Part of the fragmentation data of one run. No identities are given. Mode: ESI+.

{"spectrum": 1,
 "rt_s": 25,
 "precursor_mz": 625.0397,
 "mz_array": [622.0289, 623.0320, 540.0068, 477.9895, 558.0164, 475.9939, 393.9708, 455.9883],
 "intensity_array": [100, 17, 12, 4, 3, 3, 3, 3]}

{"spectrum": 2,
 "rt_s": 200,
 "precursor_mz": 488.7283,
 "mz_array": [120.0815, 255.1463, 343.2097, 177.1030, 458.2361, 175.1198, 121.0847, 272.1728, 288.0839, 276.1351, 191.1188, 129.0668, 158.0931, 205.0981, 344.2121, 173.0568, 256.1491, 359.1207, 140.0824, 326.1835, 244.0939, 459.2390, 212.1405, 219.1138, 103.0548, 231.0624, 101.0716, 115.0869],
 "intensity_array": [100, 28, 24, 13, 12, 12, 10, 9, 8, 7, 5, 5, 5, 5, 5, 4, 4, 4, 4, 3, 3, 3, 3, 2, 2, 2, 2, 2]}

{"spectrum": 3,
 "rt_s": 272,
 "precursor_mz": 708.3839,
 "mz_array": [229.1556, 330.1486, 230.1589, 229.1029, 213.1609, 558.2944, 330.2023, 185.1656, 386.1664, 315.1358, 120.0803, 334.1427, 646.3145, 201.1059, 559.3009, 159.0929, 263.1395, 533.2425, 540.2889, 312.1389, 360.2262, 541.2944, 171.1129, 499.2505, 86.0954, 244.0935, 121.0837, 351.1695],
 "intensity_array": [100, 15, 13, 13, 10, 10, 9, 9, 7, 7, 7, 6, 6, 6, 6, 6, 5, 5, 4, 4, 4, 4, 4, 4, 4, 3, 3, 3]}

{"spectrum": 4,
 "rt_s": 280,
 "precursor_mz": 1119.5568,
 "mz_array": [614.3140, 219.0798, 874.3683, 875.3751, 1076.4697, 615.3115, 975.4215, 586.3196, 501.2290, 596.3007, 483.2191, 876.3766, 1052.5588, 502.2312, 1077.4663, 326.1713, 976.4271, 939.4780, 1078.4714, 515.2421, 853.4328, 1053.5609, 616.3207, 597.3016, 402.1651, 455.2243, 287.1363, 216.0998],
 "intensity_array": [100, 86, 80, 37, 30, 27, 25, 21, 20, 19, 15, 14, 13, 13, 13, 11, 11, 10, 10, 10, 9, 9, 9, 9, 8, 8, 8, 8]}

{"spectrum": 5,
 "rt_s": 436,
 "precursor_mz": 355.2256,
 "mz_array": [134.0987, 308.2926, 157.0997, 145.1015, 355.2308, 159.1187, 131.0845, 176.1432, 121.0884, 215.1700, 186.1316, 91.0558, 133.1010, 143.0849, 164.1482, 147.1054, 133.0700],
 "intensity_array": [100, 74, 68, 67, 61, 59, 58, 45, 45, 44, 42, 42, 41, 38, 36, 36, 34]}

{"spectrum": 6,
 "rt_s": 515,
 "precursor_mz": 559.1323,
 "mz_array": [559.1326, 184.8921, 285.0147, 223.0644, 225.0633],
 "intensity_array": [100, 7, 5, 5, 4]}

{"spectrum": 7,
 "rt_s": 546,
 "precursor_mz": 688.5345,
 "mz_array": [264.2691, 184.0738, 490.4645, 265.2731, 252.2696, 508.4701, 491.4697, 282.2812, 478.4618, 509.4809, 492.4776, 670.5280, 671.5250, 266.2819, 479.4662, 253.2735, 493.4773, 211.2066, 244.2241],
 "intensity_array": [100, 65, 27, 24, 17, 17, 10, 9, 8, 8, 7, 5, 4, 4, 4, 4, 3, 3, 3]}

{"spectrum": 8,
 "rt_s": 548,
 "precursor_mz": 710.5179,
 "mz_array": [710.5167, 184.0751, 185.0766, 226.9522],
 "intensity_array": [100, 25, 5, 5]}

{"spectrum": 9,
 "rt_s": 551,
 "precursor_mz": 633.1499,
 "mz_array": [633.1497, 184.8898, 261.2475, 264.2665, 184.0748],
 "intensity_array": [100, 6, 5, 4, 4]}

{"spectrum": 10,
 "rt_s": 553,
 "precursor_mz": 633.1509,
 "mz_array": [633.1492, 357.0762, 631.4356, 264.2695],
 "intensity_array": [100, 6, 5, 4]}

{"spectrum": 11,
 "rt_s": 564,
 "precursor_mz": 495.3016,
 "mz_array": [495.3011, 184.0742, 184.8889, 493.2245],
 "intensity_array": [100, 11, 5, 4]}

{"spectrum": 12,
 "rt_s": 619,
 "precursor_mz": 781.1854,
 "mz_array": [781.1867, 184.0742, 216.9244, 226.9545, 356.0684, 357.0670, 355.0746, 200.9568, 299.0611, 342.7702],
 "intensity_array": [100, 19, 12, 9, 7, 7, 6, 5, 4, 4]}

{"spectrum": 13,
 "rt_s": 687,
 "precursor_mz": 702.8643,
 "mz_array": [226.9522, 158.9640, 362.9273, 90.9781, 430.9191, 294.9409, 216.9246, 175.0336, 227.9571],
 "intensity_array": [100, 21, 18, 9, 5, 4, 4, 3, 3]}

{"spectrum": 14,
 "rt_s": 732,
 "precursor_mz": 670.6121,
 "mz_array": [670.6095, 226.9509, 158.9665, 253.1095, 90.9768],
 "intensity_array": [100, 10, 6, 3, 2]}

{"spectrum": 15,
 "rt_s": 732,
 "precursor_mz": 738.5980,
 "mz_array": [670.6099, 671.6142, 226.9526, 672.6125, 667.5281, 158.9651, 216.9250, 691.5063, 668.5189],
 "intensity_array": [100, 53, 18, 13, 9, 6, 4, 4, 3]}

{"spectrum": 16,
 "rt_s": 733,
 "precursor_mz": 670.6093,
 "mz_array": [670.6099, 226.9526, 90.9770, 158.9675, 227.9565, 667.3998],
 "intensity_array": [100, 16, 3, 3, 2, 2]}

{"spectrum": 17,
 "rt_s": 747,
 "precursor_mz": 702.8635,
 "mz_array": [226.9520, 158.9646, 362.9267, 430.9147, 90.9773, 294.9400, 184.0737, 227.9556],
 "intensity_array": [100, 22, 16, 7, 6, 5, 3, 3]}

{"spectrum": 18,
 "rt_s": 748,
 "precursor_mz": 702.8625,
 "mz_array": [226.9523, 184.0740, 158.9642, 362.9241, 90.9768, 430.9163, 227.9564, 185.0770, 294.9403, 291.9052, 200.9536],
 "intensity_array": [100, 96, 23, 20, 10, 8, 5, 5, 4, 2, 2]}

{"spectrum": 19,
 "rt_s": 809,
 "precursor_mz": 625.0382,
 "mz_array": [622.0285, 623.0315, 540.0067, 477.9894, 558.0162, 393.9711, 475.9940, 455.9880],
 "intensity_array": [100, 17, 12, 5, 4, 3, 3, 2]}

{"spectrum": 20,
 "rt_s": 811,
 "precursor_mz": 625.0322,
 "mz_array": [622.0291, 623.0319, 540.0065, 477.9896, 558.0183, 393.9709, 475.9950, 455.9885],
 "intensity_array": [100, 18, 12, 4, 4, 3, 2, 2]}

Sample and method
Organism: Kyphosus
Instrument: maXis
Run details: method: polar C18, ESI positive, DDA, maXis HD; material: gut digesta; extract: 50% MeOH/H2O; gut section: pyloric caeca
Study: Fishgut Samples from Kona June 2019
